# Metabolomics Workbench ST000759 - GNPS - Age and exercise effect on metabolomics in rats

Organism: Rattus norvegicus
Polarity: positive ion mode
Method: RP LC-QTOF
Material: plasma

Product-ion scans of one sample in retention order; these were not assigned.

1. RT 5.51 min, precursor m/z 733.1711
masses = { 89.0596, 133.0854, 184.0735, 265.2477, 269.1368, 309.2762, 310.2803, 335.3029, 353.3079, 371.2305, 375.2004, 463.2249, 503.3024, 536.3142, 547.3250, 591.3553, 591.4428, 721.8237, 722.1616, 727.4906, 727.5118, 727.8259, 733.1683 };
heights = { 5, 7, 10, 2, 3, 100, 10, 2, 3, 3, 4, 2, 3, 3, 2, 3, 2, 5, 3, 11, 5, 3, 95 };

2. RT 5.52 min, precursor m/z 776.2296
masses = { 147.0649, 149.0447, 207.0309, 221.0830, 223.0620, 266.9974, 281.0491, 297.0800, 341.0160, 355.0680, 371.0993, 389.1099, 415.0350, 429.0861, 445.1163, 503.1041, 519.1357, 593.4492, 717.4421, 741.1891, 776.2278 };
heights = { 1, 1, 1, 1, 5, 6, 16, 5, 14, 35, 38, 2, 3, 19, 23, 14, 5, 8, 9, 16, 100 };

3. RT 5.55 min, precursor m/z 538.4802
masses = { 88.1133, 151.0722, 165.0854, 165.1677, 177.0948, 207.1373, 219.1375, 223.0767, 237.1536, 251.1600, 279.2033, 293.2078, 307.2232, 321.2367, 373.3105, 391.3262, 409.3277, 409.3437, 413.2638, 451.3792, 451.4091, 521.5326, 538.4822 };
heights = { 46, 3, 5, 1, 2, 2, 1, 1, 2, 6, 5, 3, 5, 2, 1, 9, 4, 3, 2, 46, 2, 2, 100 };

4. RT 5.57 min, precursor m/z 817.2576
masses = { 59.0622, 184.0730, 185.0778, 488.3293, 490.2885, 491.3092, 693.4360, 730.5315, 743.5260, 752.5257, 753.5118, 759.5574, 759.5800, 802.5217, 817.2563 };
heights = { 7, 17, 2, 5, 3, 3, 3, 100, 3, 10, 3, 4, 9, 6, 88 };

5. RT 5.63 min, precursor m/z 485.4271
masses = { 59.0629, 89.1160, 100.1116, 467.3511, 468.3539, 485.4272 };
heights = { 39, 3, 1, 5, 3, 100 };

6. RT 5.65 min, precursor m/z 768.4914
masses = { 162.9554, 184.0719, 309.2782, 547.4645, 627.5284, 709.4183, 751.5782, 766.1018, 768.4933 };
heights = { 1, 14, 1, 1, 1, 19, 1, 1, 100 };

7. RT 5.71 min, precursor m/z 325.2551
masses = { 84.0834, 88.1134, 107.0859, 143.1201, 173.0813, 180.1699, 208.1732, 223.1121, 224.1106, 238.1247, 238.1544, 242.1878, 266.1511, 283.1826, 308.2569 };
heights = { 8, 100, 4, 8, 6, 12, 53, 34, 29, 5, 23, 18, 11, 15, 56 };

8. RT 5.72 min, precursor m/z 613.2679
masses = { 239.2392, 356.0883, 493.3516, 596.2294, 613.2665 };
heights = { 2, 2, 1, 7, 100 };

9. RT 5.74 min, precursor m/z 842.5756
masses = { 59.0624, 184.0741, 185.0771, 351.1485, 452.3302, 516.3055, 518.3110, 625.5270, 659.4514, 659.4764, 659.4988, 669.3730, 755.5115, 783.3989, 783.4361, 783.4865, 783.5253, 784.5803, 824.5704, 825.4512, 842.5720 };
heights = { 2, 11, 1, 3, 1, 4, 2, 2, 2, 3, 2, 2, 3, 2, 10, 5, 1, 37, 2, 2, 100 };

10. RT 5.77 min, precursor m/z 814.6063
masses = { 184.0727, 631.4642, 755.4623, 756.5475, 814.5953 };
heights = { 11, 3, 4, 100, 20 };

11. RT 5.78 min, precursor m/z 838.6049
masses = { 184.0726, 780.5480, 838.6008 };
heights = { 12, 100, 23 };

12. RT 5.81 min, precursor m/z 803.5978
masses = { 146.9820, 184.0726, 413.2639, 598.4909, 619.4672, 620.4709, 741.5215, 743.4485, 744.4626, 745.5541, 800.9832 };
heights = { 6, 77, 45, 6, 14, 97, 5, 5, 100, 15, 6 };

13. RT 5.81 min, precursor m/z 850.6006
masses = { 184.0732, 792.5490, 850.5945 };
heights = { 11, 100, 46 };

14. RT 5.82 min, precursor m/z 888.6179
masses = { 184.0725, 341.3044, 627.5306, 628.5338, 830.5663 };
heights = { 10, 2, 7, 42, 100 };

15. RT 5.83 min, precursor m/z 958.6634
masses = { 133.0923, 195.1219, 307.2686, 309.2780, 327.1900, 335.2977, 371.2336, 703.5872, 725.5474, 726.5565, 763.5415, 802.5289, 806.5803, 828.5176, 830.5705, 857.5657, 898.5116, 927.4874, 927.9731, 950.1296, 950.1736, 952.9235, 958.6552 };
heights = { 1, 1, 2, 22, 1, 1, 1, 1, 6, 4, 2, 2, 3, 2, 4, 3, 1, 1, 2, 4, 4, 1, 100 };

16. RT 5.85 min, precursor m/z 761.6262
masses = { 184.0732, 703.5709 };
heights = { 27, 100 };

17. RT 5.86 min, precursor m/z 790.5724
masses = { 146.9815, 184.0728, 585.4850, 607.4658, 649.5058, 703.5713, 731.4591, 756.5533, 781.5474, 782.5561 };
heights = { 4, 32, 8, 98, 9, 32, 100, 5, 5, 5 };

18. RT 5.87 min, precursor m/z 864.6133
masses = { 184.0730, 806.5640, 864.6091 };
heights = { 10, 100, 30 };

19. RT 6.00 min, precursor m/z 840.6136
masses = { 184.0736, 657.4834, 781.4704, 782.5643 };
heights = { 24, 9, 11, 100 };

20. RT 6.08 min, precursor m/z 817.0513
masses = { 184.0725, 185.0722, 621.4843, 622.4751, 633.4553, 645.4918, 745.4628, 758.5459, 758.5731, 769.4760, 770.4710, 804.5446, 805.5342, 805.5576, 806.5264, 806.5640, 807.5724, 808.5748, 809.5792, 810.5692, 813.5243, 817.0558 };
heights = { 35, 4, 3, 5, 3, 8, 4, 5, 13, 8, 6, 30, 4, 13, 5, 37, 74, 100, 50, 26, 3, 15 };

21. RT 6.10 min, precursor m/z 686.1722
masses = { 184.0694, 191.0056, 207.0334, 223.0607, 265.0204, 266.9996, 281.0497, 297.0856, 341.0213, 355.0689, 371.1001, 373.0827, 429.0875, 447.0950, 509.4459, 669.1450 };
heights = { 3, 3, 8, 21, 5, 11, 37, 10, 13, 100, 67, 4, 20, 2, 2, 3 };

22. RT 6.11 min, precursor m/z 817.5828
masses = { 184.0728, 550.3285, 623.4972, 645.4805, 759.5679, 769.4742, 806.5643, 807.5675, 808.5721, 809.5750, 817.5782 };
heights = { 21, 3, 2, 16, 10, 18, 100, 5, 4, 3, 55 };

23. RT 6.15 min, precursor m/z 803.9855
masses = { 184.0726, 185.0756, 621.4763, 745.4755, 758.5593, 782.5625, 783.5682, 784.5721 };
heights = { 43, 4, 3, 4, 7, 70, 100, 48 };

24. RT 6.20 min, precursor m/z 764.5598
masses = { 579.5307, 623.4991 };
heights = { 85, 100 };

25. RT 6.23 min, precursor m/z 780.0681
masses = { 184.0730, 185.0760, 597.4805, 721.4764, 758.5645, 759.5677, 760.5692 };
heights = { 38, 5, 4, 6, 63, 100, 48 };

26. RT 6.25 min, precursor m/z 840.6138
masses = { 184.0727, 782.5641, 840.6132 };
heights = { 11, 100, 29 };

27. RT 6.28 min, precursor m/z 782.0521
masses = { 124.9998, 184.0727, 597.4857, 598.4833, 721.4749, 722.4759, 758.5626, 759.5674, 780.0672, 780.5480, 782.0543 };
heights = { 2, 100, 2, 6, 2, 6, 10, 10, 3, 13, 7 };

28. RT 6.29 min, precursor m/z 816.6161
masses = { 184.0727, 758.5647, 816.6160 };
heights = { 13, 100, 22 };

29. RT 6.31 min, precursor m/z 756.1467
masses = { 124.9961, 125.0038, 184.0724, 185.0715, 753.5800 };
heights = { 5, 4, 100, 4, 2 };

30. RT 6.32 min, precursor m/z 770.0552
masses = { 146.9811, 184.0723, 478.3283, 502.3260, 576.4938, 579.5345, 580.5347, 597.4808, 598.4825, 721.4761, 722.4788, 752.5452, 758.5649, 759.5692, 770.0557 };
heights = { 2, 30, 2, 5, 3, 4, 33, 11, 6, 15, 11, 2, 100, 84, 30 };

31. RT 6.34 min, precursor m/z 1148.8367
masses = { 184.0723, 598.4814, 721.4734, 722.4695, 758.5672, 759.5645, 780.5464, 781.5511, 784.5798, 808.5795, 1148.8276 };
heights = { 6, 3, 5, 3, 100, 25, 62, 29, 3, 3, 90 };

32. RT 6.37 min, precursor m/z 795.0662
masses = { 146.9834, 184.0716, 185.0775, 502.3254, 579.5332, 597.5049, 598.4859, 605.5518, 622.4888, 623.5007, 625.5242, 647.4937, 721.4639, 758.5635, 759.5696, 771.4975, 772.4852, 778.5511, 780.5461, 781.5499, 782.5602, 783.5629, 784.5776, 785.5800, 786.5841, 787.5876, 788.5928, 795.0596 };
heights = { 6, 69, 8, 8, 22, 5, 16, 7, 5, 9, 9, 14, 9, 90, 67, 16, 8, 6, 100, 84, 52, 31, 42, 44, 27, 14, 8, 97 };

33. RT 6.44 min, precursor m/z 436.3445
masses = { 57.0720, 71.0865, 84.0827, 88.1105, 149.0225, 167.0361, 261.1480, 271.9711, 279.1582, 309.1989, 353.2296, 391.2818, 391.3095, 419.3137, 436.3427 };
heights = { 1, 2, 1, 2, 61, 10, 1, 1, 14, 1, 2, 57, 2, 7, 100 };

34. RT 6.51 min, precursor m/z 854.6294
masses = { 184.0728, 767.5723, 795.4845, 796.5797, 854.6329 };
heights = { 11, 4, 2, 100, 25 };

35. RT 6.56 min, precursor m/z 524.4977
masses = { 104.1114, 124.9989, 184.0726, 225.0071, 236.2350, 254.2467, 488.4717, 506.3607, 506.4887, 524.5032 };
heights = { 4, 9, 61, 9, 100, 20, 18, 49, 96, 26 };

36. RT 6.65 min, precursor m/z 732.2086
masses = { 125.0029, 184.0730, 185.0693, 185.0829, 221.1370, 547.3324, 590.5135, 591.5266, 714.5867 };
heights = { 4, 100, 2, 3, 2, 7, 8, 5, 6 };

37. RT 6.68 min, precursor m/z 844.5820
masses = { 184.0726, 185.0752, 504.3390, 639.5374, 661.5201, 757.6046, 760.5471, 760.5860, 761.5818, 784.5743, 785.4950, 785.5280, 785.5674, 786.5928, 832.5891, 835.5892, 836.6067, 837.6066, 844.5845 };
heights = { 8, 1, 1, 1, 6, 1, 1, 2, 21, 1, 5, 1, 1, 20, 1, 3, 3, 1, 100 };

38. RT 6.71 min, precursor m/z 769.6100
masses = { 184.0729, 185.0762, 628.5334, 760.5799, 761.5837, 767.1340 };
heights = { 100, 14, 4, 87, 81, 3 };

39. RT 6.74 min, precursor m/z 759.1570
masses = { 124.9982, 184.0721, 185.0775, 756.5911, 757.1738, 757.5396 };
heights = { 4, 100, 12, 2, 2, 2 };

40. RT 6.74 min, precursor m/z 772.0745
masses = { 125.0013, 146.9782, 184.0710, 185.0740, 478.3202, 504.3443, 505.3445, 577.5185, 599.4878, 600.4943, 723.4825, 723.5074, 724.4835, 760.5776, 761.5813, 772.0691 };
heights = { 2, 4, 52, 4, 2, 8, 3, 2, 8, 9, 9, 5, 8, 100, 89, 36 };

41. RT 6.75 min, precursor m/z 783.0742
masses = { 124.9992, 146.9801, 184.0717, 577.5139, 578.5250, 599.4967, 723.4857, 724.4996, 760.5870, 761.5900, 780.1014, 783.0850 };
heights = { 5, 10, 100, 17, 6, 44, 55, 10, 5, 8, 7, 3 };

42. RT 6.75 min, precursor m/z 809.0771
masses = { 86.0966, 125.0019, 146.9826, 184.0718, 185.0762, 506.3579, 550.3233, 551.3331, 577.5129, 599.4933, 600.4977, 603.5338, 625.5124, 651.5298, 673.5068, 674.5134, 723.4534, 723.4865, 724.4842, 749.5009, 760.5749, 761.5793, 766.5408, 782.5604, 783.5652, 797.4993, 798.5056, 809.0752 };
heights = { 2, 3, 4, 100, 4, 2, 3, 3, 5, 11, 2, 3, 4, 2, 16, 14, 2, 9, 6, 2, 97, 84, 2, 94, 82, 12, 14, 51 };

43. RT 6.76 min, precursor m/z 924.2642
masses = { 149.0450, 184.0725, 207.0326, 221.0827, 223.0637, 266.9952, 281.0503, 297.0807, 341.0157, 355.0672, 371.1002, 429.0848, 445.1182, 503.1026, 519.1414, 524.3732, 577.1318, 651.1382, 797.5095, 810.6104, 833.5796, 834.5975, 835.6055, 836.6013, 837.6008, 857.5664, 889.2329, 924.2639 };
heights = { 1, 1, 2, 1, 2, 3, 5, 2, 7, 21, 19, 17, 14, 3, 3, 1, 1, 2, 1, 1, 1, 10, 3, 6, 2, 1, 9, 100 };

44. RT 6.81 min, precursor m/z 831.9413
masses = { 184.0727, 185.0738, 648.5641, 649.5131, 773.5068, 810.5954, 811.5978, 812.6033 };
heights = { 47, 6, 2, 2, 4, 74, 100, 41 };

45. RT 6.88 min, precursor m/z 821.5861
masses = { 184.0731, 649.5175, 773.4930, 773.5261, 786.6085, 787.5992, 788.6185, 789.6108, 808.5850, 809.5860, 810.5974, 811.5988, 812.5965, 813.5892, 813.6287 };
heights = { 33, 12, 7, 3, 4, 3, 2, 2, 5, 5, 100, 5, 3, 3, 4 };

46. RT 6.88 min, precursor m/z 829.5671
masses = { 184.0729, 465.3498, 502.3289, 506.3272, 506.3543, 516.3136, 526.2516, 526.3251, 627.5374, 677.4681, 687.4361, 789.4594, 809.4265, 810.5914, 811.6948, 812.6039, 829.5661 };
heights = { 4, 2, 1, 1, 10, 1, 2, 8, 3, 1, 6, 3, 1, 2, 1, 2, 100 };

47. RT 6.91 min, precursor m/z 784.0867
masses = { 86.1011, 124.9962, 166.0626, 184.0726, 185.0722, 186.0817, 600.4879, 759.5698, 782.5630 };
heights = { 3, 3, 3, 100, 10, 4, 2, 11, 2 };

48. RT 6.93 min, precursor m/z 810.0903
masses = { 124.9998, 184.0726, 625.5137, 626.5156, 649.5180, 650.5134, 749.4957, 750.5059, 773.5093, 774.5050, 786.5961, 787.5983, 808.0176, 808.5781, 810.0860 };
heights = { 3, 100, 3, 8, 2, 3, 3, 8, 3, 3, 18, 17, 2, 21, 14 };

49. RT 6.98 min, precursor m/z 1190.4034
masses = { 184.0733, 259.1670, 625.5073, 749.5032, 760.5791, 782.5654, 786.5927, 787.6009, 808.5753, 809.6026, 810.5865, 811.5894, 812.6003, 833.5832, 1117.6837, 1173.7379 };
heights = { 6, 3, 2, 9, 4, 3, 90, 8, 100, 2, 7, 4, 3, 2, 3, 2 };

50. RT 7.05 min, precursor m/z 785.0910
masses = { 125.0006, 146.9790, 184.0727, 185.0726, 264.2743, 574.5327, 599.4948, 600.5032, 626.5267, 724.4877, 725.4862, 750.4997, 760.5895, 761.5681, 761.5868, 761.6451, 772.5613, 782.5598, 782.6027, 783.5300, 783.5585, 783.5864 };
heights = { 7, 3, 100, 6, 4, 3, 7, 6, 4, 3, 9, 12, 29, 4, 11, 2, 3, 25, 4, 3, 8, 11 };

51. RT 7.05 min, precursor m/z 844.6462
masses = { 184.0727, 786.5952, 844.6464 };
heights = { 11, 100, 28 };
